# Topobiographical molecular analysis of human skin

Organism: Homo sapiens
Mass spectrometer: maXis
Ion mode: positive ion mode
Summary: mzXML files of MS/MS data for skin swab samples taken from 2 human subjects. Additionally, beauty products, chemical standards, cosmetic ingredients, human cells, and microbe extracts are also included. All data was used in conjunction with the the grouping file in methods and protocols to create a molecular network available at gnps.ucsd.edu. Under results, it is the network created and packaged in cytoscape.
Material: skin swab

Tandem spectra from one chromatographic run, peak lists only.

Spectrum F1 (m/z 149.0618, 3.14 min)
strong (>30%): 105.0338 149.0593
medium (5-30%): 106.0357
weak (<5%): 78.0560 97.9849 107.0403 119.0527 120.9477 147.0916

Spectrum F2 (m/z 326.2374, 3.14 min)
strong (>30%): 233.1903 251.2017 324.2201 326.2326
medium (5-30%): 95.0489 95.0853 105.0689 107.0870 109.1015 116.0625 121.0998 123.1133 125.0980 133.1010 135.1162 137.0978 149.1326 177.0911 185.1168 187.1481 191.1438 196.1382 215.1820 216.1833 234.1930 242.1374 249.1857 252.2026 269.2100 280.2268 281.1588 281.2274 306.2054 308.2250 309.2245 324.1756

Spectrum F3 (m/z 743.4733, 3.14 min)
strong (>30%): 382.2203 384.2351
medium (5-30%): 307.1851 362.2532 380.2032 383.2241 385.2381
weak (<5%): 308.2190 309.2003 326.2283 338.2209 343.2341 361.2347 366.2106 368.1964 381.2133 386.2419 400.2011 426.2468

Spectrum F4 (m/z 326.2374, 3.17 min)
strong (>30%): 251.2001 326.2327
medium (5-30%): 95.0838 105.0711 109.1018 119.0799 121.0981 123.1164 137.0581 147.1187 149.1315 151.1134 177.1293 189.1620 195.1366 200.1272 205.1926 215.1797 216.1867 233.1894 234.1940 242.1443 252.2037 269.2107 280.2281 285.2766 308.2214 309.2233
weak (<5%): 91.0541 135.1155 161.1344 169.1261 181.1199 187.1449 249.1841 262.2191

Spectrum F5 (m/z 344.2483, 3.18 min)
strong (>30%): 105.0345 163.0743 251.1989 280.2274 308.2214 326.2318
medium (5-30%): 93.0645 105.0712 109.1017 117.0693 119.0847 121.1042 133.1020 137.0598 166.1287 169.1268 171.1015 179.1104 181.0490 181.1180 214.1453 215.1790 233.1894 234.1897 249.1825 250.1898 252.2030 267.1989 269.2140 306.2015 309.2256 310.2058 324.2081 325.1571 327.2357 328.2404

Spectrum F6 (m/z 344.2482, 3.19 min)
strong (>30%): 163.0755 233.1897 251.2007 308.2224 326.2325
medium (5-30%): 95.0851 105.0347 109.1021 113.0942 121.1025 123.1180 135.1137 137.0948 139.1102 149.1328 167.1048 169.1218 173.1336 181.0540 196.1308 200.1302 205.1962 215.1790 223.2111 231.1733 234.1891 249.1840 250.1895 252.2033 253.2063 267.1957 269.2099 280.2265 309.2234 310.2049 327.2352

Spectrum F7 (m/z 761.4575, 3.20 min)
strong (>30%): 400.2010
medium (5-30%): 224.0965 226.1095 242.1049 252.1251 256.1209 264.1279 268.1200 270.1371 278.1465 282.1391 320.1922 336.1845 338.2009 354.1963 356.2103 398.1885 401.2025 402.1972 404.1929
weak (<5%): 238.1114 243.1077 250.1084 262.1377 271.1391 274.1315 280.1579 283.1397 288.1475 300.1455 316.1754 339.2012 362.2523 382.1930 384.2405 759.4221

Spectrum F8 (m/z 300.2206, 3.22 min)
strong (>30%): 187.1496 189.1622 207.1724 223.1684 282.2048
medium (5-30%): 95.0827 97.0247 105.0717 109.1002 111.0811 119.0852 123.0781 123.1163 125.0648 125.0963 131.0839 133.1016 135.0797 138.0983 141.0653 142.0486 147.1162 155.1078 161.1331 205.1563 208.1798 224.1655 225.1769 226.1601 234.1520 236.2043 249.1933 267.1995 283.1797 283.2107 300.2168

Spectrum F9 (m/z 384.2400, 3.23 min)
strong (>30%): 384.2350
medium (5-30%): 382.2196
weak (<5%): 107.0882 109.1031 118.9724 121.0986 131.0817 152.0695 159.0353 183.1513 193.1659 209.1071 211.0611 214.9790 216.1263 218.1098 221.0770 223.2227 233.0781 233.1856 242.1432 242.9877 244.1173 251.1976 256.1149 268.1236 280.2259 309.2062 311.1732 327.2423 331.1546 345.2653 356.2057 364.2004 369.2056 381.2319

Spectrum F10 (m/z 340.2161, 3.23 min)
strong (>30%): 163.0749 247.1673 249.1812 266.1773 267.1943 322.1973 338.1939
medium (5-30%): 105.0344 111.0809 131.0862 149.1267 153.0888 163.1514 173.1323 177.1281 183.1136 189.1131 191.1433 192.1439 193.1622 200.1292 203.1393 207.0792 209.1482 228.1196 229.1587 232.1786 248.1689 250.1915 265.1789 268.1997 320.1832 321.1796 324.2168 325.2205 338.1083

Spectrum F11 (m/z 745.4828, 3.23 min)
strong (>30%): 382.2180 384.2341
medium (5-30%): 309.2033 383.2235 385.1474 385.2387 386.2365
weak (<5%): 143.1037 149.0247 171.1206 230.0053 278.0035 280.0582 280.1527 291.1878 307.1916 308.2044 322.2202 327.2159 336.1823 340.2201 351.2059 353.1949 362.2495 364.2079 365.2200 380.2036 382.4099 384.1773 384.3541 386.1467 400.2062 406.1937 430.2892 538.3183 745.4718

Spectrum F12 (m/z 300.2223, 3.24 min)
strong (>30%): 95.0867 109.1012 189.1622 207.1749 223.1701 282.2051 298.2027
medium (5-30%): 91.0564 105.0717 108.0886 110.1023 111.0799 116.8371 119.0852 121.1025 123.1174 133.0992 134.1038 135.1167 137.0939 147.1200 148.1239 177.1637 184.1025 187.1477 188.1522 191.1427 205.1571 209.1803 211.1016 224.1656 241.1825 252.1995 257.2545 280.1527 283.2094

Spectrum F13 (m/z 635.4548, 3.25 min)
strong (>30%): 282.2041 300.2169 318.2267
medium (5-30%): 207.1760 301.2207 302.2194 319.2309 340.2069
weak (<5%): 93.0700 105.0723 121.1018 123.1152 133.1015 135.1167 147.1143 151.1416 151.1905 162.8442 189.1629 190.1653 236.0974 242.1082 262.1919 268.1170 283.2060 293.1704 298.2025 316.2103 320.1794 320.2304 321.1681 322.1595 338.1973 352.2164 356.1595 603.3581

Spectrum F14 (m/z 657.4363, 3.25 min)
strong (>30%): 338.1939 340.2093
medium (5-30%): 298.2027 339.1954 341.2139
weak (<5%): 110.0752 127.0719 133.1041 149.0903 163.1133 180.1765 181.0497 196.0545 215.9012 229.0713 236.1310 262.1951 263.1519 278.1991 282.2178 289.1532 300.2176 302.2516 310.1708 312.0963 318.2235 322.2037 337.1888 342.2286 344.2409 362.1219 391.0647 399.1761 416.1672 441.7652 456.2292

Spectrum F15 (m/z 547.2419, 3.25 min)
strong (>30%): 547.2346
medium (5-30%): 246.9150 337.1032 338.1044 340.2107 528.2758
weak (<5%): 127.1033 137.0931 167.1092 177.0487 182.0845 203.1408 211.0787 211.1471 214.1110 224.1653 231.1133 233.0811 237.1495 247.1088 250.9085 266.1378 266.1655 279.0853 292.0446 311.2047 335.1285 341.2130 356.1682 362.1879 392.6746 479.2474 496.0908 509.4842 536.2717 545.3256

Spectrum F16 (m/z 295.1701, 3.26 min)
strong (>30%): 187.1484 205.1603 223.1687 277.1537
medium (5-30%): 91.0594 93.0675 95.0858 105.0701 111.1186 121.0372 121.1007 125.0982 131.0862 132.0555 135.1175 141.0914 147.1173 156.1472 185.0669 192.1033 192.1474 195.1709 200.1366 229.0773 238.2163 240.1568 241.1778 252.1985 259.1346 260.1802 262.1886 263.1624 267.1931 278.1597 280.1929 293.1702

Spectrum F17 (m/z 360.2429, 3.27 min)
strong (>30%): 251.2003 308.2219 326.2321
medium (5-30%): 163.0750 196.1324 214.1430 215.1777 233.1888 242.1374 249.1847 252.2022 269.2100 280.2283 284.1856 298.2018 306.2056 324.2141 327.2361 342.2259
weak (<5%): 107.0859 109.1003 113.0963 121.0996 135.1160 205.1960 228.1222 231.1746 234.1913 254.1761 260.1493 267.1925 282.1673 309.2260 325.2184 344.2419 360.2386

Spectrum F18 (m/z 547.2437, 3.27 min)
strong (>30%): 547.2370
medium (5-30%): 337.1022 339.1107 365.1357
weak (<5%): 117.0693 121.0373 130.0569 137.0582 162.0610 163.8378 167.0732 176.0553 189.0536 220.0522 233.0818 238.0506 241.1562 257.0752 266.1934 272.1891 279.2414 290.1887 292.1363 298.1346 319.1507 353.1499 360.2551 396.2762 400.2165 424.2349 447.2065 448.1573 463.2081 495.3381 505.2650 529.3549

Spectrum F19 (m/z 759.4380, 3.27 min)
strong (>30%): 352.1754 356.2077 398.1847 399.1848 400.1999 759.4338
medium (5-30%): 196.0632 224.0938 226.1130 238.1119 240.0573 242.1070 250.1093 254.1047 256.1203 258.0636 260.1171 266.1458 268.1197 272.1141 274.1295 284.1508 300.1473 302.1626 310.1693 320.1868 336.1814 338.1987 339.1986 354.1935 372.2022 382.2217 384.2399 398.2433 401.2076 757.4066

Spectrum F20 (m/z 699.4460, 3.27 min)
strong (>30%): 338.1931 382.2196 384.2344
medium (5-30%): 307.1876 339.1952 340.2081 360.2502 362.2540 383.2218 385.2381
weak (<5%): 95.0837 135.1259 188.9142 250.2601 254.1092 263.1614 264.1596 282.1964 295.1654 308.2174 309.2099 323.1988 325.2195 326.2335 336.1857 344.2388 356.1777 363.2553 364.2212 373.2435 381.2089 386.2398 398.1840 400.2006 511.0202 697.3192

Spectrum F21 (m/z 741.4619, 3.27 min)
strong (>30%): 382.2189 384.2348
medium (5-30%): 307.1835 326.2338 360.2360 362.2517 380.2050 383.2220 385.2374
weak (<5%): 121.1030 224.0903 240.1444 251.2023 252.2001 258.1476 309.2071 338.1949 342.2271 344.2463 361.2364 363.2550 381.2056 384.2899 402.2295

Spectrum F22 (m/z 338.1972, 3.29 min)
strong (>30%): 338.1928
medium (5-30%): 247.1681 265.1775 266.1727 322.2000 336.1786
weak (<5%): 95.0527 129.0701 142.0898 173.1299 182.1147 189.0755 193.0884 198.1113 201.1420 202.0709 209.1501 210.0887 216.0326 226.1095 228.1215 248.1658 254.1441 257.1134 263.1579 273.1479 276.1831 280.1492 281.2186 283.1670 289.1531 299.0570 318.2065 319.2750 320.1824 334.9683

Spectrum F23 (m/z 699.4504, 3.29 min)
strong (>30%): 338.1910 382.2203 384.2343 385.2378
medium (5-30%): 91.0575 95.0876 193.1188 217.1300 227.1463 304.2217 307.1825 309.1954 310.2127 311.2432 326.2299 330.1673 334.1682 337.0933 337.2394 339.1956 340.2077 345.6791 350.1966 353.1088 362.2522 366.2252 381.1928 383.2227 386.2354 497.8017 628.8535
weak (<5%): 111.1186 299.1965 323.2238 504.3044 511.2494

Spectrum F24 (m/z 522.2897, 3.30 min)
strong (>30%): 504.2742 505.2763 522.2845
medium (5-30%): 97.0619 151.1136 171.1067 179.0458 195.0503 202.0822 207.1420 227.1484 278.1725 291.1469 301.0876 308.2210 324.2128 326.2335 328.2352 331.0965 340.9265 343.0960 400.1966 405.1922 407.7338 431.1639 433.2031 486.2569 487.2511 488.2569 498.4822 507.2397 507.4836 514.2661 515.1819 519.2310 520.3547

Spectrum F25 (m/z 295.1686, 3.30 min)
strong (>30%): 223.1698 277.1538
medium (5-30%): 93.0678 105.0718 109.0978 119.0830 121.0388 121.0986 122.0414 125.0626 125.0986 129.1085 133.1006 136.1239 139.1086 149.1318 177.1641 186.7858 187.0766 188.8541 189.1602 192.0614 201.1251 203.1435 205.0980 205.1556 221.1485 234.1916 237.0852 239.1724 241.1775 250.1814 252.1960 277.1023 278.1580 293.1714

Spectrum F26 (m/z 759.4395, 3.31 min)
strong (>30%): 270.1363 398.1837 400.1992 401.2065 759.4306
medium (5-30%): 135.0820 224.0960 238.1111 239.1180 242.1066 244.1259 249.1823 252.1234 254.1022 256.1206 260.1109 266.1043 266.1408 268.1250 272.1143 274.1337 284.1187 286.1297 302.1521 334.1731 336.1778 338.2002 354.1957 356.2103 384.2353 385.2417 396.2423 398.2609 399.1921 402.2075 741.4164

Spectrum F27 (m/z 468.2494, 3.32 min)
strong (>30%): 155.0690 173.0802 217.1074 235.1180 323.1692 433.2065
medium (5-30%): 101.0581 111.0421 127.0767 218.1106 261.1335 298.6909 308.1183 326.2408 327.1426 331.2013 345.1539 346.1606 374.6968 389.1789 390.1829 434.2091 447.2520 448.2526 451.2164 451.3028 465.2417
weak (<5%): 113.0640 132.0577 146.1092 150.1384 213.0908 236.1253 345.2318 415.1549 449.2575

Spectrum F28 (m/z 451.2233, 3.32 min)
strong (>30%): 173.0792 217.1065 433.2070
medium (5-30%): 101.0606 111.0447 122.1094 128.9865 155.0716 156.0758 218.1109 233.0796 236.1155 247.0867 261.1314 262.1375 323.1693 327.1428 328.1542 345.1583 346.1614 348.0453 389.1754 395.2463 407.1557 434.2132 435.2249 449.2595 451.2260
weak (<5%): 129.0545 137.0651 199.0885 206.1529 310.1320 360.2360 379.2562 391.1902

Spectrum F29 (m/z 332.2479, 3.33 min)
strong (>30%): 149.0594 296.2206
medium (5-30%): 97.0618 105.0700 129.0701 136.1146 137.0572 150.0628 151.0756 161.1383 163.0755 189.1356 194.1591 200.1274 203.1520 203.1775 213.0937 221.0894 221.1882 222.1940 227.1091 237.1861 249.1633 256.1458 268.2068 276.2357 278.1846 283.0888 287.1303 288.2179 297.2279 298.2114 299.0897 314.1932 314.2301 315.2303

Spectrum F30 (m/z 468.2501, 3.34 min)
strong (>30%): 173.0803 217.1065 433.2073
medium (5-30%): 101.0583 111.0442 113.0595 127.0752 155.0697 168.1079 171.1196 199.0986 218.1097 235.1177 236.1247 261.1326 287.1817 311.2194 323.1700 345.1574 346.1710 358.1633 389.1781 390.1813 434.2080 448.2524 449.2563 451.2188 468.2500
weak (<5%): 187.8279 211.0811 262.1361 316.0993 357.2119 433.2700 455.1323 466.2738
